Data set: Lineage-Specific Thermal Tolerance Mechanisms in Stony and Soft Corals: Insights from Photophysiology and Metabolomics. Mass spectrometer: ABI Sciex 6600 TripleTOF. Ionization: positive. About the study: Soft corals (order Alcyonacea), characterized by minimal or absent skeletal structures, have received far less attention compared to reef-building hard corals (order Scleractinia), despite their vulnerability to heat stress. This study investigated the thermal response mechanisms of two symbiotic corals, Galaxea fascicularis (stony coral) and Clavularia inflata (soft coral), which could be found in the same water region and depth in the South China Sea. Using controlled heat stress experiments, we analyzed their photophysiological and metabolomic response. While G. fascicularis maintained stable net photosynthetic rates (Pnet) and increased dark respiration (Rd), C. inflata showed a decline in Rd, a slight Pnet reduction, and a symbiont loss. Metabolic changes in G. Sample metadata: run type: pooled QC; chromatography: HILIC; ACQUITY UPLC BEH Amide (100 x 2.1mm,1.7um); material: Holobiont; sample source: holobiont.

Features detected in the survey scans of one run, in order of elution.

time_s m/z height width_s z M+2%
85 200.118 1.7e6 13 - -
85 112.051 1.2e6 5 - -
85 626.219 1.1e6 6 - -
86 572.504 1.4e7 7 1 9
86 752.564 4.5e6 11 1 -
86 280.263 2.2e6 9 - -
86 334.295 2.1e6 12 - -
86 289.180 1.5e6 8 - -
86 980.543 1.4e6 30 - -
86 213.088 1.1e6 10 - -
86 194.154 1.1e6 15 - -
87 656.547 1.2e7 7 1 9
87 734.557 1.1e7 7 1 15
87 948.567 7.5e6 32 1 -
87 774.549 5.7e6 7 1 -
87 138.103 3.6e6 100 - -
87 497.224 1.5e6 18 - -
87 533.371 1.3e6 13 - -
87 257.226 1.3e6 4 - -
87 673.235 1.3e6 5 - -
87 570.488 1.2e6 7 - -
87 146.071 1.1e6 12 - -
87 140.082 1.1e6 7 - -
87 833.306 1.0e6 4 - -
87 946.552 5.1e6 30 1 -
87 481.201 2.9e6 77 - -
87 187.098 2.6e6 92 - -
87 534.400 1.4e6 7 - -
87 319.114 1.3e6 7 - -
87 765.283 1.1e6 13 - -
87 333.206 1.1e6 5 - -
88 395.316 9.7e6 6 1 -
88 88.514 3.8e6 8 - -
88 175.087 2.0e6 18 - -
88 759.559 1.1e6 7 - -
88 212.093 1.1e6 6 - -
88 227.104 1.0e6 15 - -
89 377.305 1.1e7 6 1 -
89 720.541 7.8e6 7 1 22
89 558.488 7.3e6 7 1 -
89 760.531 2.8e6 6 1 -
89 359.294 2.0e6 4 - -
89 540.478 1.6e6 5 - -
89 215.129 1.6e6 63 - -
89 519.356 1.3e6 5 - -
89 403.284 4.2e6 8 1 -
89 96.956 2.1e6 26 - -
89 951.586 2.1e6 30 - -
89 556.382 2.0e6 12 - -
89 370.259 1.9e6 8 - -
89 738.551 1.9e6 7 - -
89 378.166 1.8e6 18 - -
89 930.557 1.4e6 12 - -
89 131.086 1.4e6 19 - -
89 118.061 1.3e6 4 - -
89 227.129 1.2e6 21 - -
89 97.068 1.2e6 21 - -
89 410.156 1.1e6 6 - -
89 326.143 1.0e6 14 - -
90 111.067 6.4e6 97 - -
90 375.214 2.5e6 8 - -
90 635.467 2.2e6 32 - -
90 582.364 1.7e6 6 - -
90 84.064 1.4e6 38 - -
90 311.237 1.3e6 4 - -
90 285.221 1.0e6 8 - -
91 125.082 1.1e7 96 - -
91 84.056 7.7e6 101 - -
91 149.082 4.4e6 96 - -
91 121.076 2.9e6 74 - -
91 151.098 2.1e6 74 - -
91 216.124 1.2e6 22 - -
91 805.275 1.1e6 3 - -
91 587.320 1.1e6 5 - -
91 459.208 1.1e6 9 - -
91 826.312 1.1e6 12 - -
91 96.056 8.5e6 99 - -
91 108.056 5.6e6 145 - -
91 588.414 4.0e6 9 2 -
91 139.098 3.5e6 82 - -
91 128.107 2.3e6 93 - -
91 323.087 1.9e6 19 - -
91 344.228 1.8e6 10 - -
91 956.572 1.4e6 11 - -
91 557.245 1.1e6 11 - -
91 563.204 1.0e6 13 - -
91 718.242 1.0e6 13 - -
92 505.340 1.0e7 15 1 -
92 478.329 4.6e6 15 1 -
92 327.202 1.6e6 7 - -
92 190.134 1.4e6 45 - -
92 229.120 1.2e6 16 - -
92 676.233 1.0e6 7 - -
93 87.055 2.9e6 65 - -
93 887.554 1.3e6 19 - -
93 928.542 1.2e6 14 - -
93 112.051 1.1e6 13 - -
93 85.051 1.5e6 75 - -
93 361.274 1.3e6 8 - -
93 177.088 1.2e6 13 - -
